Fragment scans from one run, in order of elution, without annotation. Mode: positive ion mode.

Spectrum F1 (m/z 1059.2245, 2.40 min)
ms2 <- data.frame(mz_array = c(104.107, 487.281, 506.358, 524.368, 525.372, 538.388, 546.349, 547.355, 1047.727, 1048.727, 1049.730, 1055.823, 1059.215),
  intensity_array = c(1, 1, 1, 10, 2, 1, 5, 1, 27, 25, 1, 1, 100))

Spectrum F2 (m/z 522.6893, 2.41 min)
ms2 <- data.frame(mz_array = c(86.100, 104.108, 124.997, 184.072, 323.249, 504.340, 506.343, 506.364),
  intensity_array = c(6, 18, 4, 100, 3, 29, 4, 11))

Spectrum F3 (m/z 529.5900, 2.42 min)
ms2 <- data.frame(mz_array = c(104.109, 105.111, 106.112, 127.007, 160.028, 184.074, 185.075, 186.036, 186.075, 187.080, 188.082, 189.080, 452.296, 470.308, 470.348, 511.370),
  intensity_array = c(34, 7, 5, 9, 4, 35, 39, 5, 38, 25, 11, 9, 7, 100, 11, 77))

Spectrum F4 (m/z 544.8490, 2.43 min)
ms2 <- data.frame(mz_array = c(104.107, 105.112, 184.067, 240.105, 260.917, 330.218, 341.315, 460.247, 505.230, 506.358, 507.362, 508.362, 514.808, 515.315, 526.381, 542.607, 543.122, 544.849),
  intensity_array = c(9, 3, 2, 2, 2, 2, 2, 6, 3, 14, 12, 5, 7, 2, 2, 2, 3, 100))

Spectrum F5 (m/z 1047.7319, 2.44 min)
ms2 <- data.frame(mz_array = c(104.108, 184.073, 506.359, 522.689, 524.368, 538.384, 627.467, 1044.360, 1047.726),
  intensity_array = c(1, 3, 4, 1, 19, 2, 5, 4, 100))

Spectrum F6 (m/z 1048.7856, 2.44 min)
ms2 <- data.frame(mz_array = c(104.108, 184.073, 506.358, 507.362, 524.368, 525.372, 538.383, 539.386, 627.466, 628.470, 1045.351),
  intensity_array = c(4, 17, 14, 13, 100, 95, 5, 4, 12, 18, 20))

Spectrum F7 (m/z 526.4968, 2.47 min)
ms2 <- data.frame(mz_array = c(86.098, 87.101, 104.108, 105.111, 106.113, 125.000, 166.062, 184.074, 185.076, 186.078, 259.113, 341.305, 342.308, 343.310, 449.291, 506.359, 508.365, 524.692),
  intensity_array = c(5, 2, 29, 11, 3, 7, 2, 100, 52, 37, 2, 2, 3, 8, 4, 3, 80, 8))

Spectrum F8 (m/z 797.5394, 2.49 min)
ms2 <- data.frame(mz_array = c(104.107, 184.072, 487.276, 488.280, 506.359, 507.360, 524.367, 525.372, 546.349, 547.353, 627.466, 785.430, 797.534),
  intensity_array = c(6, 7, 13, 4, 6, 3, 54, 23, 69, 29, 2, 1, 100))

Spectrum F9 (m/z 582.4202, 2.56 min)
ms2 <- data.frame(mz_array = c(184.074, 506.357, 524.370, 582.423),
  intensity_array = c(11, 6, 100, 13))

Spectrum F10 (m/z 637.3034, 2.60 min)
ms2 <- data.frame(mz_array = c(337.023, 393.085, 469.115, 525.177, 581.239, 635.257, 637.300),
  intensity_array = c(11, 12, 7, 33, 88, 2, 100))

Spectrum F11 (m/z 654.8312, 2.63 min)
ms2 <- data.frame(mz_array = c(337.023, 393.085, 469.116, 525.177, 526.181, 581.238, 582.244, 635.255, 637.300, 638.307),
  intensity_array = c(11, 12, 8, 29, 5, 81, 19, 2, 100, 52))

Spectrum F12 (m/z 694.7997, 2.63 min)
ms2 <- data.frame(mz_array = c(59.063, 184.073, 393.076, 469.119, 525.168, 525.182, 579.523, 581.241, 637.301, 638.324, 654.321, 656.273, 658.245, 658.276, 665.276, 677.390, 686.284, 694.800),
  intensity_array = c(6, 8, 3, 3, 2, 6, 7, 44, 100, 5, 4, 28, 3, 3, 7, 9, 38, 78))

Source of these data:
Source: Rattus norvegicus
Time: 52 weeks of diet
Genotype: low capacity runner
Material: plasma
Method: reversed phase LC-QTOF
Treatment: ad libitum feeding
Feeding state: Fast
Dataset: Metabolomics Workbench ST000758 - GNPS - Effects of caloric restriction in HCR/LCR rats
